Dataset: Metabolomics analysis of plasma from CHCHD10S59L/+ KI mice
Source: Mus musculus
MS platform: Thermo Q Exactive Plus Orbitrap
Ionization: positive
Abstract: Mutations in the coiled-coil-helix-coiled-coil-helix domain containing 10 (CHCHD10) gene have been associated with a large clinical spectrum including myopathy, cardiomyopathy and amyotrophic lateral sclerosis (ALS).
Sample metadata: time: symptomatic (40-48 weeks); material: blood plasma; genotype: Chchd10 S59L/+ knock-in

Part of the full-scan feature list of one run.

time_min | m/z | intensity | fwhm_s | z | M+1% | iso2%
6.08 | 156.063 | 4.8e5 | 8 | - | - | -
6.08 | 135.003 | 3.3e5 | 8 | - | - | -
6.08 | 800.833 | 2.3e5 | 7 | - | - | -
6.09 | 704.870 | 9.7e5 | 8 | - | - | -
6.09 | 833.826 | 2.2e5 | 3 | - | - | -
6.10 | 737.361 | 1.0e6 | 6 | 2 | 50 | -
6.10 | 799.834 | 3.6e5 | 7 | - | - | -
6.10 | 296.944 | 3.0e5 | 5 | - | - | -
6.10 | 669.373 | 2.5e5 | 6 | - | - | -
6.10 | 239.090 | 2.2e5 | 3 | - | - | -
6.10 | 806.351 | 2.0e5 | 6 | - | - | -
6.10 | 132.004 | 1.6e6 | 10 | - | - | -
6.10 | 771.356 | 1.2e6 | 7 | - | - | -
6.10 | 867.821 | 4.0e5 | 3 | - | - | -
6.11 | 160.969 | 9.2e5 | 7 | - | - | -
6.11 | 184.058 | 4.2e5 | 6 | - | - | -
6.11 | 765.840 | 3.3e5 | 9 | - | - | -
6.11 | 64.017 | 2.0e5 | 7 | - | - | -
6.11 | 214.051 | 1.9e5 | 8 | - | - | -
6.11 | 636.883 | 1.2e6 | 8 | - | - | -
6.11 | 839.344 | 4.9e5 | 7 | - | - | -
6.11 | 364.932 | 1.4e6 | 8 | - | - | -
6.11 | 805.349 | 1.3e6 | 6 | - | - | -
6.12 | 839.845 | 9.7e5 | 8 | 1 | 43 | -
6.12 | 703.367 | 6.0e5 | 5 | - | - | -
6.12 | 91.000 | 3.7e5 | 5 | - | - | -
6.12 | 270.978 | 2.0e5 | 8 | - | - | -
6.12 | 176.975 | 2.0e5 | 4 | - | - | -
6.12 | 668.872 | 1.1e6 | 7 | 1 | 19 | -
6.12 | 295.943 | 6.8e5 | 7 | - | - | -
6.13 | 772.859 | 7.6e5 | 8 | - | - | -
6.13 | 158.986 | 4.7e5 | 5 | - | - | -
6.13 | 194.118 | 2.6e5 | 4 | - | - | -
6.13 | 229.959 | 1.9e5 | 3 | - | - | -
6.13 | 90.987 | 4.8e5 | 2 | - | - | -
6.14 | 173.098 | 2.7e5 | 4 | - | - | -
6.15 | 556.861 | 1.3e6 | 4 | - | - | -
6.15 | 352.898 | 1.3e6 | 10 | - | - | -
6.15 | 488.874 | 1.2e6 | 9 | - | - | -
6.15 | 624.849 | 1.0e6 | 9 | - | - | -
6.15 | 692.837 | 8.1e5 | 9 | - | - | -
6.15 | 760.825 | 6.8e5 | 9 | - | - | -
6.15 | 354.896 | 6.1e5 | 1 | - | - | -
6.15 | 226.861 | 5.2e5 | 3 | - | - | -
6.15 | 558.859 | 4.9e5 | 2 | - | - | -
6.15 | 281.905 | 3.5e5 | 8 | - | - | -
6.15 | 227.045 | 2.1e5 | 4 | - | - | -
6.15 | 158.911 | 2.0e5 | 4 | - | - | -
6.15 | 128.071 | 1.1e6 | 6 | - | - | -
6.17 | 80.949 | 1.4e6 | 8 | - | - | -
6.17 | 218.920 | 1.1e6 | 11 | - | - | -
6.17 | 422.883 | 5.9e5 | 7 | - | - | -
6.17 | 828.813 | 4.2e5 | 4 | - | - | -
6.17 | 145.076 | 4.0e5 | 1 | - | - | -
6.17 | 302.197 | 3.2e5 | 5 | - | - | -
6.17 | 261.132 | 2.8e5 | 22 | - | - | -
6.17 | 731.845 | 2.6e5 | 9 | - | - | -
6.17 | 245.075 | 2.2e5 | 8 | - | - | -
6.17 | 490.871 | 4.5e5 | 4 | - | - | -
6.18 | 645.301 | 2.1e5 | 3 | - | - | -
6.19 | 407.190 | 4.4e5 | 2 | 1 | 19 | -
6.19 | 623.319 | 3.5e5 | 3 | - | - | -
6.19 | 312.218 | 2.1e5 | 4 | - | - | -
6.19 | 72.082 | 6.1e5 | 2 | - | - | -
6.19 | 402.235 | 3.5e5 | 2 | - | - | -
6.19 | 429.172 | 2.7e5 | 3 | - | - | -
6.20 | 86.061 | 5.2e5 | 5 | - | - | -
6.20 | 583.326 | 2.7e5 | 3 | - | - | -
6.20 | 61.041 | 6.8e5 | 4 | - | - | -
6.20 | 104.108 | 4.7e5 | 5 | - | - | -
6.21 | 73.029 | 2.1e5 | 4 | - | - | -
6.21 | 549.989 | 6.4e5 | 6 | - | - | -
6.21 | 123.056 | 2.6e5 | 3 | - | - | -
6.21 | 310.020 | 2.3e5 | 2 | - | - | -
6.21 | 288.038 | 2.1e5 | 3 | - | - | -
6.22 | 266.056 | 3.0e5 | 3 | - | - | -
6.23 | 141.066 | 7.2e5 | 3 | 1 | 7 | -
6.23 | 685.965 | 3.0e5 | 6 | 1 | 23 | -
6.23 | 446.261 | 2.5e5 | 2 | 1 | 22 | -
6.23 | 406.133 | 2.1e5 | 3 | - | - | -
6.24 | 482.001 | 6.5e5 | 6 | - | - | -
6.24 | 617.977 | 3.9e5 | 6 | - | - | -
6.24 | 451.216 | 2.3e5 | 3 | - | - | -
6.24 | 414.014 | 6.4e5 | 6 | 1 | 14 | -
6.24 | 278.038 | 6.4e5 | 6 | - | - | -
6.24 | 339.229 | 2.3e5 | 22 | 1 | 26 | -
6.25 | 397.112 | 2.4e5 | 4 | 1 | 18 | -
6.25 | 131.050 | 2.9e5 | 6 | - | - | -
6.25 | 753.953 | 2.0e5 | 7 | 1 | 25 | -
6.25 | 61.041 | 6.9e5 | 2 | - | - | -
6.25 | 86.061 | 5.1e5 | 4 | - | - | -
6.25 | 465.100 | 3.0e5 | 4 | 1 | 29 | -
6.26 | 118.066 | 6.6e5 | 4 | 1 | 10 | -
6.26 | 114.092 | 5.4e5 | 10 | - | - | -
6.26 | 149.060 | 4.8e5 | 6 | 1 | 11 | -
6.26 | 70.066 | 3.3e5 | 4 | - | - | -
6.26 | 190.087 | 2.2e5 | 6 | - | - | -
6.26 | 74.061 | 5.2e5 | 7 | - | - | -
6.27 | 104.058 | 2.4e5 | 6 | - | - | -
6.28 | 167.093 | 9.3e5 | 5 | 1 | 9 | -
6.29 | 221.026 | 2.1e5 | 2 | - | - | -
6.30 | 358.260 | 4.4e5 | 3 | 1 | 31 | -
6.31 | 286.202 | 5.9e5 | 3 | 1 | 16 | -
6.32 | 173.079 | 6.6e5 | 19 | - | - | -
6.32 | 70.066 | 3.4e5 | 3 | - | - | -
6.32 | 86.061 | 5.4e5 | 3 | - | - | -
6.32 | 114.092 | 5.2e5 | 4 | - | - | -
6.33 | 215.126 | 3.6e5 | 20 | - | - | -
6.33 | 136.112 | 7.1e5 | 18 | 1 | 13 | -
6.34 | 102.128 | 3.4e5 | 16 | - | - | -
6.34 | 183.074 | 2.3e5 | 2 | - | - | -
6.34 | 158.154 | 4.1e5 | 31 | 1 | 13 | -
6.34 | 184.170 | 3.1e5 | 18 | 1 | 16 | -
6.35 | 158.118 | 1.2e6 | 3 | 1 | 10 | -
6.35 | 181.109 | 7.3e5 | 2 | 1 | 8 | -
6.35 | 174.149 | 6.4e5 | 2 | - | - | -
6.35 | 150.128 | 5.4e5 | 17 | 1 | 14 | -
6.35 | 60.045 | 5.0e5 | 35 | - | - | -
6.35 | 130.159 | 4.1e5 | 34 | - | - | -
6.35 | 95.061 | 2.0e5 | 3 | - | - | -
6.35 | 113.071 | 9.6e5 | 2 | - | - | -
6.35 | 61.041 | 8.7e5 | 18 | - | - | -
6.35 | 84.082 | 1.8e5 | 4 | - | - | -
6.36 | 74.061 | 5.6e5 | 6 | - | - | -
6.36 | 124.087 | 5.1e5 | 15 | - | - | -
6.36 | 555.295 | 2.4e5 | 3 | 1 | 26 | -
6.36 | 85.065 | 2.1e5 | 2 | - | - | -
6.36 | 197.069 | 1.9e5 | 4 | - | - | -
6.36 | 111.056 | 1.9e5 | 14 | - | - | -
6.37 | 120.102 | 3.7e5 | 22 | - | - | -
6.37 | 364.122 | 3.4e5 | 5 | - | - | -
6.37 | 100.076 | 3.3e5 | 36 | - | - | -
6.37 | 425.216 | 2.3e5 | 20 | 1 | 27 | -
6.37 | 144.983 | 2.0e5 | 24 | - | - | -
6.37 | 145.076 | 1.9e5 | 2 | - | - | -
6.38 | 230.064 | 7.8e5 | 5 | - | - | -
6.38 | 112.076 | 4.8e5 | 11 | - | - | -
6.38 | 211.069 | 2.7e5 | 5 | - | - | -
6.38 | 172.170 | 2.4e5 | 3 | - | - | -
6.39 | 70.066 | 3.6e5 | 8 | - | - | -
6.39 | 552.377 | 2.3e5 | 5 | 1 | 31 | -
6.39 | 176.129 | 1.2e6 | 3 | 1 | 8 | -
6.39 | 74.061 | 4.5e5 | 3 | - | - | -
6.40 | 140.071 | 7.3e5 | 4 | 1 | 10 | -
6.42 | 73.029 | 2.0e5 | 11 | - | - | -
6.43 | 59.061 | 5.2e5 | 16 | - | - | -
6.43 | 110.061 | 3.0e5 | 4 | - | - | -
6.45 | 124.087 | 4.2e5 | 1 | - | - | -
6.47 | 74.061 | 5.0e5 | 6 | - | - | -
6.47 | 140.069 | 2.4e5 | 18 | - | - | -
6.48 | 146.118 | 3.2e5 | 1 | - | - | -
6.48 | 115.124 | 2.3e5 | 37 | - | - | -
6.48 | 288.172 | 2.9e5 | 3 | 1 | 17 | -
6.48 | 122.082 | 1.9e5 | 5 | - | - | -
6.49 | 526.294 | 4.4e5 | 6 | 1 | 28 | -
6.50 | 114.092 | 5.0e5 | 10 | - | - | -
6.50 | 150.078 | 1.0e6 | 4 | 1 | 7 | -
6.51 | 104.071 | 3.2e5 | 27 | - | - | -
6.51 | 146.118 | 8.0e5 | 4 | 1 | 8 | -
6.51 | 583.992 | 2.3e5 | 8 | - | - | -
6.51 | 195.123 | 1.9e5 | 31 | - | - | -
6.53 | 246.207 | 1.4e6 | 4 | 1 | 15 | -
6.53 | 502.294 | 4.9e5 | 6 | 1 | 28 | -
6.53 | 198.975 | 3.8e5 | 4 | - | - | -
6.53 | 533.106 | 3.0e5 | 6 | - | - | -
6.53 | 464.315 | 2.4e5 | 5 | - | - | -
6.53 | 686.184 | 1.9e5 | 5 | 1 | 23 | -
6.54 | 111.092 | 2.1e5 | 35 | - | - | -
6.54 | 134.107 | 2.0e5 | 6 | - | - | -
6.54 | 427.391 | 4.4e5 | 3 | - | - | -
6.54 | 449.373 | 4.2e5 | 5 | 1 | 26 | -
6.54 | 516.004 | 3.9e5 | 8 | - | - | -
6.54 | 465.119 | 3.2e5 | 6 | - | - | -
6.54 | 73.029 | 2.0e5 | 2 | - | - | -
6.55 | 114.092 | 5.1e5 | 3 | - | - | -
6.55 | 380.029 | 2.6e5 | 7 | - | - | -
6.55 | 329.143 | 6.6e5 | 6 | 1 | 15 | -
6.56 | 73.029 | 1.9e5 | 1 | - | - | -
6.57 | 397.131 | 7.8e5 | 6 | 1 | 16 | -
6.57 | 601.094 | 2.4e5 | 6 | - | - | -
6.57 | 133.099 | 1.9e5 | 5 | - | - | -
6.57 | 448.017 | 3.5e5 | 8 | - | - | -
6.57 | 244.054 | 3.3e5 | 7 | - | - | -
6.57 | 61.041 | 6.6e5 | 17 | - | - | -
6.57 | 215.176 | 2.2e5 | 6 | - | - | -
6.58 | 74.061 | 4.4e5 | 6 | - | - | -
6.59 | 482.326 | 2.5e5 | 6 | 1 | 29 | -
6.61 | 480.310 | 1.9e5 | 5 | 1 | 33 | -
6.61 | 132.066 | 3.0e5 | 12 | - | - | -
6.62 | 114.092 | 5.3e5 | 10 | - | - | -
6.62 | 185.165 | 4.9e5 | 3 | 1 | 14 | -
6.62 | 447.110 | 1.9e5 | 3 | - | - | -
6.63 | 230.064 | 6.7e5 | 1 | - | - | -
6.63 | 59.061 | 4.3e5 | 15 | - | - | -
6.63 | 438.299 | 3.5e5 | 6 | - | - | -
6.63 | 211.069 | 2.6e5 | 1 | - | - | -
6.64 | 100.113 | 2.6e5 | 38 | - | - | -
6.66 | 112.076 | 5.3e5 | 4 | - | - | -
6.66 | 151.085 | 4.0e5 | 4 | 1 | 8 | 16
6.66 | 73.029 | 2.0e5 | 10 | - | - | -
6.66 | 172.095 | 1.4e6 | 7 | - | - | -
6.66 | 72.082 | 1.2e6 | 34 | - | - | -
6.66 | 362.021 | 9.7e5 | 7 | 1 | 14 | -
6.66 | 129.103 | 2.4e5 | 5 | - | - | -
6.66 | 113.108 | 1.8e5 | 38 | - | - | -
6.67 | 123.045 | 1.4e6 | 7 | - | - | -
6.67 | 118.066 | 3.2e5 | 4 | - | - | -
6.67 | 173.079 | 2.6e5 | 8 | - | - | -
6.67 | 147.044 | 7.2e5 | 7 | - | - | -
6.67 | 124.087 | 4.4e5 | 21 | - | - | -
6.67 | 497.090 | 3.2e5 | 6 | 1 | 28 | -
6.67 | 95.050 | 3.1e5 | 8 | - | - | -
6.67 | 351.992 | 2.3e5 | 6 | - | - | -
6.68 | 86.061 | 5.9e5 | 28 | - | - | -
6.68 | 74.097 | 1.6e6 | 38 | - | - | -
6.68 | 168.114 | 4.8e5 | 4 | - | - | -
6.68 | 137.079 | 3.4e5 | 7 | - | - | -
6.68 | 429.102 | 2.5e5 | 5 | 1 | 23 | -
6.69 | 89.108 | 1.9e5 | 13 | - | - | -
6.69 | 114.067 | 6.4e5 | 37 | - | - | -
6.69 | 70.066 | 3.7e5 | 17 | - | - | -
6.69 | 166.058 | 2.9e5 | 7 | - | - | -
6.69 | 421.341 | 1.5e6 | 3 | 1 | 23 | 4
6.69 | 119.050 | 1.1e6 | 7 | 1 | 9 | -
6.69 | 126.067 | 5.5e5 | 4 | 1 | 6 | -
6.69 | 120.102 | 3.7e5 | 13 | - | - | -
6.69 | 294.033 | 2.2e5 | 7 | - | - | -
6.70 | 399.360 | 4.9e5 | 4 | 1 | 26 | -
6.70 | 478.294 | 4.6e5 | 4 | 1 | 21 | -
6.70 | 118.066 | 3.2e5 | 4 | 1 | 11 | -
6.70 | 183.085 | 8.3e5 | 7 | - | - | -
6.70 | 74.061 | 4.7e5 | 10 | - | - | -
6.70 | 258.109 | 2.5e5 | 3 | - | - | -
6.70 | 249.160 | 2.4e5 | 3 | 1 | 20 | -
6.71 | 112.076 | 5.2e5 | 4 | - | - | -
6.71 | 132.066 | 2.5e5 | 5 | - | - | -
6.73 | 548.276 | 1.0e6 | 4 | 1 | 31 | 8
6.73 | 818.609 | 5.1e5 | 3 | 1 | 69 | -
6.73 | 570.259 | 4.4e5 | 4 | 1 | 28 | -
6.73 | 840.592 | 2.1e5 | 4 | 1 | 59 | 23
6.74 | 312.041 | 5.7e5 | 3 | 1 | 9 | -
6.74 | 854.575 | 3.4e5 | 3 | 1 | 56 | 18
6.74 | 62.061 | 3.3e5 | 1 | - | - | -
6.74 | 528.300 | 2.6e5 | 5 | - | - | -
6.75 | 454.294 | 3.5e5 | 5 | - | - | -
6.75 | 242.020 | 4.5e5 | 2 | 1 | 8 | -
6.75 | 816.594 | 4.0e5 | 4 | 1 | 53 | -
6.76 | 83.061 | 1.3e6 | 46 | - | - | -
6.76 | 69.071 | 5.2e5 | 5 | - | - | -
6.76 | 62.061 | 4.5e5 | 3 | - | - | -
6.76 | 524.276 | 4.2e5 | 3 | 1 | 33 | -
6.76 | 70.066 | 3.4e5 | 2 | - | - | -
6.76 | 328.016 | 3.0e5 | 2 | - | - | -
6.77 | 564.251 | 4.1e5 | 3 | 1 | 34 | -
6.77 | 96.923 | 1.9e5 | 2 | - | - | -
6.77 | 192.040 | 9.1e5 | 3 | 1 | 8 | 8
6.77 | 242.926 | 3.8e5 | 3 | - | - | -
6.77 | 343.990 | 2.0e5 | 2 | - | - | -
6.78 | 257.994 | 3.1e5 | 3 | - | - | -
6.79 | 208.014 | 1.6e6 | 4 | 1 | 8 | 15
6.79 | 188.069 | 2.2e5 | 7 | - | - | -
6.80 | 503.298 | 9.4e5 | 5 | - | - | -
6.80 | 540.250 | 8.2e5 | 4 | 1 | 28 | 7
6.80 | 792.592 | 3.5e5 | 5 | 1 | 48 | -
6.80 | 860.621 | 2.2e5 | 4 | 1 | 59 | -
6.80 | 233.079 | 2.1e5 | 5 | - | - | -
6.80 | 156.042 | 2.0e5 | 5 | - | - | -
6.81 | 828.534 | 6.0e5 | 4 | 1 | 48 | 26
6.81 | 578.206 | 3.5e5 | 4 | 1 | 28 | 15
6.82 | 790.578 | 9.1e5 | 4 | 1 | 54 | -
6.83 | 86.061 | 4.8e5 | 3 | - | - | -
6.83 | 558.238 | 2.5e5 | 5 | - | - | -
6.83 | 546.729 | 2.0e5 | 5 | - | - | -
6.84 | 628.693 | 2.2e5 | 4 | - | - | -
6.84 | 112.896 | 1.6e6 | 7 | - | - | -
6.84 | 114.893 | 4.5e5 | 6 | - | - | -
6.84 | 216.064 | 2.6e5 | 8 | 1 | 14 | -
6.85 | 442.797 | 6.4e5 | 7 | - | - | -
6.85 | 358.836 | 4.5e5 | 7 | 1 | 8 | -
6.85 | 504.310 | 2.0e5 | 5 | 1 | 29 | -
6.85 | 542.733 | 1.4e6 | 5 | - | - | -
6.85 | 458.771 | 1.4e6 | 5 | 1 | 7 | 44
6.85 | 544.731 | 7.6e5 | 5 | 1 | 9 | -
6.85 | 374.810 | 5.1e5 | 5 | - | - | -
6.85 | 626.695 | 3.2e5 | 5 | - | - | -
6.85 | 610.721 | 2.7e5 | 5 | - | - | -
6.85 | 444.795 | 2.5e5 | 6 | - | - | -
6.85 | 710.657 | 2.3e5 | 5 | - | - | -
6.86 | 276.872 | 6.1e5 | 7 | - | - | -
6.86 | 520.281 | 5.7e5 | 5 | 1 | 25 | 9
6.86 | 61.041 | 5.0e5 | 2 | - | - | -
6.86 | 190.912 | 9.9e5 | 7 | - | - | -
6.86 | 510.785 | 3.4e5 | 8 | 1 | 9 | -
6.86 | 426.823 | 2.9e5 | 9 | - | - | -
6.86 | 526.759 | 6.5e5 | 7 | 1 | 9 | 51
6.86 | 102.092 | 3.0e5 | 5 | - | - | -
6.86 | 294.844 | 2.6e5 | 6 | - | - | -
6.86 | 207.890 | 2.0e5 | 5 | - | - | -
6.87 | 766.578 | 1.5e6 | 3 | - | - | -
6.87 | 804.531 | 5.1e5 | 3 | 1 | 49 | 17
6.87 | 280.819 | 2.7e5 | 7 | - | - | -
6.88 | 518.266 | 4.6e5 | 5 | - | - | -
6.88 | 825.623 | 2.6e5 | 3 | 1 | 31 | -
6.88 | 264.845 | 3.5e5 | 9 | - | - | -
6.89 | 258.900 | 5.4e5 | 12 | - | - | -
6.89 | 767.581 | 7.9e5 | 4 | - | - | -
6.89 | 824.619 | 5.5e5 | 3 | - | - | -
6.89 | 61.041 | 5.4e5 | 1 | - | - | -
6.89 | 74.097 | 5.0e5 | 3 | - | - | -
6.89 | 868.529 | 4.4e5 | 3 | 1 | 52 | -
6.89 | 393.894 | 3.3e5 | 3 | - | - | -
6.90 | 409.284 | 8.3e5 | 3 | 1 | 26 | 10
6.90 | 98.985 | 4.1e5 | 3 | - | - | -
6.90 | 309.932 | 3.0e5 | 3 | - | - | -
6.90 | 377.920 | 2.1e5 | 4 | - | - | -
6.90 | 850.565 | 1.3e6 | 4 | - | - | -
6.90 | 61.041 | 6.1e5 | 1 | - | - | -
6.90 | 822.599 | 4.8e5 | 4 | - | - | -
6.90 | 816.592 | 2.7e5 | 4 | 1 | 49 | -
6.91 | 371.328 | 6.6e5 | 3 | 1 | 22 | -
6.91 | 209.997 | 5.9e5 | 5 | - | - | -
6.91 | 134.036 | 1.9e5 | 5 | - | - | -
6.91 | 83.061 | 1.1e6 | 8 | - | - | -
6.91 | 818.572 | 3.3e5 | 4 | 1 | 44 | -
6.91 | 858.544 | 2.4e5 | 3 | 1 | 62 | -
6.92 | 114.032 | 1.0e6 | 5 | - | - | -
6.92 | 851.566 | 4.4e5 | 3 | - | - | -
6.92 | 822.639 | 4.3e5 | 4 | 1 | 59 | -
6.92 | 102.056 | 4.3e5 | 5 | - | - | -
6.93 | 122.097 | 1.5e6 | 3 | - | - | -
6.93 | 821.591 | 1.3e6 | 4 | - | - | -
6.93 | 838.634 | 8.6e5 | 4 | 1 | 44 | 29
6.93 | 59.074 | 2.9e5 | 2 | - | - | -
6.93 | 98.985 | 8.0e5 | 2 | - | - | -
6.93 | 76.069 | 2.2e5 | 3 | - | - | -
6.94 | 58.066 | 8.3e5 | 3 | 1 | 7 | -
6.94 | 61.041 | 5.5e5 | 2 | - | - | -
6.94 | 797.627 | 6.1e5 | 4 | - | - | -
6.94 | 194.023 | 2.5e5 | 2 | - | - | -
6.95 | 102.056 | 4.0e5 | 3 | - | - | -
6.95 | 73.029 | 2.1e5 | 17 | - | - | -
6.95 | 516.250 | 5.6e5 | 5 | 1 | 30 | -
6.95 | 842.514 | 3.5e5 | 5 | 1 | 55 | -
6.96 | 59.074 | 4.1e5 | 2 | - | - | -
6.96 | 500.276 | 3.3e5 | 4 | 1 | 21 | -
6.96 | 834.545 | 2.6e5 | 3 | 1 | 69 | -
6.96 | 98.058 | 2.3e5 | 6 | - | - | -
6.96 | 807.179 | 2.1e5 | 3 | 1 | 59 | -
6.97 | 58.066 | 9.9e5 | 3 | - | - | -
6.97 | 98.985 | 7.6e5 | 3 | - | - | -
6.97 | 794.571 | 5.0e5 | 5 | 1 | 73 | -
6.98 | 826.632 | 2.1e5 | 5 | - | - | -
6.99 | 61.041 | 5.5e5 | 3 | - | - | -
6.99 | 824.536 | 2.3e5 | 1 | - | - | -
6.99 | 125.000 | 9.6e5 | 10 | - | - | -
6.99 | 492.250 | 4.2e5 | 4 | 1 | 26 | -
6.99 | 857.640 | 2.6e5 | 4 | 1 | 56 | -
7.00 | 792.556 | 6.7e5 | 3 | 1 | 66 | -
7.00 | 813.042 | 2.0e5 | 3 | - | - | -
7.00 | 824.653 | 1.9e5 | 4 | - | - | -
7.00 | 86.097 | 4.4e5 | 5 | - | - | -
7.01 | 98.985 | 9.2e5 | 2 | - | - | -
7.01 | 823.533 | 6.5e5 | 3 | - | - | -
7.01 | 476.277 | 4.6e5 | 4 | 1 | 33 | -
7.01 | 783.142 | 2.0e5 | 3 | - | - | -
7.02 | 850.576 | 1.0e6 | 4 | 1 | 57 | -
7.02 | 819.516 | 6.2e5 | 4 | - | - | -
7.02 | 58.066 | 3.9e5 | 1 | - | - | -
7.02 | 766.578 | 6.4e5 | 4 | - | - | -
7.02 | 86.061 | 6.1e5 | 21 | - | - | -
7.02 | 805.056 | 3.1e5 | 3 | - | - | -
7.02 | 790.576 | 2.8e5 | 4 | 1 | 54 | -
7.02 | 819.576 | 1.8e5 | 3 | 2 | 141 | -
7.03 | 802.539 | 6.8e5 | 3 | 1 | 50 | -
7.03 | 818.512 | 1.4e6 | 3 | - | - | -
7.04 | 744.592 | 7.2e5 | 3 | 1 | 46 | -
7.04 | 74.097 | 6.0e5 | 8 | - | - | -
7.04 | 800.655 | 4.3e5 | 3 | 1 | 40 | 30
7.04 | 767.580 | 2.8e5 | 4 | - | - | -
7.04 | 98.985 | 5.6e5 | 1 | - | - | -
7.04 | 769.560 | 2.9e5 | 3 | - | - | -
7.05 | 778.541 | 8.2e5 | 3 | 1 | 56 | -
7.05 | 61.041 | 6.3e5 | 13 | - | - | -
7.05 | 74.097 | 5.6e5 | 2 | - | - | -
7.05 | 242.926 | 2.6e5 | 3 | - | - | -
7.05 | 73.029 | 2.1e5 | 2 | - | - | -
7.05 | 742.577 | 1.1e6 | 3 | 1 | 50 | -
7.05 | 768.557 | 6.3e5 | 2 | - | - | -
7.05 | 838.575 | 2.7e5 | 3 | 1 | 55 | -
7.06 | 237.088 | 3.0e5 | 6 | - | - | -
7.06 | 452.278 | 2.6e5 | 4 | - | - | -
7.06 | 83.061 | 1.2e6 | 5 | - | - | -
7.06 | 226.952 | 3.1e5 | 3 | - | - | -
7.06 | 90.977 | 2.0e5 | 5 | - | - | -
7.06 | 820.585 | 2.0e5 | 2 | - | - | -
7.07 | 826.568 | 1.4e6 | 6 | 1 | 39 | 17
7.07 | 160.097 | 6.9e5 | 59 | - | - | -
7.09 | 150.059 | 6.8e5 | 4 | - | - | -
7.10 | 87.177 | 2.4e5 | 3 | - | - | -
7.10 | 106.087 | 1.5e6 | 5 | - | - | -
